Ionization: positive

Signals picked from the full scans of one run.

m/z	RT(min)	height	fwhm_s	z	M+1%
868.857	0.71	5.3e1	3	-	-
271.952	0.71	4.5e1	4	-	-
442.882	0.71	4.2e1	4	-	-
784.837	0.71	4.1e1	2	-	-
728.862	0.71	4.1e1	4	-	-
454.903	0.71	4.1e1	4	-	-
110.311	0.71	4.0e1	3	-	-
683.836	0.71	3.9e1	4	-	-
725.872	0.71	3.8e1	4	-	-
900.796	0.71	3.8e1	4	-	-
272.950	0.71	3.4e1	3	-	-
468.921	0.71	3.1e1	3	-	-
153.038	0.71	2.8e1	3	-	-
570.853	0.71	2.3e1	4	-	-
943.800	0.71	2.1e1	3	-	-
485.865	0.71	1.9e1	3	-	-
886.319	0.71	1.8e1	3	-	-
755.862	0.72	9.0e1	3	-	-
497.920	0.72	7.0e1	4	-	-
757.848	0.72	6.2e1	4	1	63
674.838	0.72	6.2e1	3	-	-
615.874	0.72	6.2e1	4	-	-
451.912	0.72	5.6e1	4	-	-
583.899	0.72	5.6e1	4	-	-
244.017	0.72	5.4e1	3	-	-
116.991	0.72	4.9e1	4	-	-
481.858	0.72	4.8e1	4	-	-
445.844	0.72	4.7e1	4	-	-
297.951	0.72	4.6e1	4	-	-
752.876	0.72	4.5e1	3	-	-
242.005	0.72	4.3e1	2	-	-
105.006	0.72	4.3e1	5	-	-
117.951	0.72	4.1e1	4	-	-
133.000	0.72	3.5e1	4	-	-
684.836	0.72	3.5e1	3	-	-
984.812	0.72	3.4e1	4	1	91
786.822	0.72	3.4e1	3	-	-
840.853	0.72	3.3e1	4	-	-
698.885	0.72	3.3e1	4	-	-
699.871	0.72	3.2e1	4	-	-
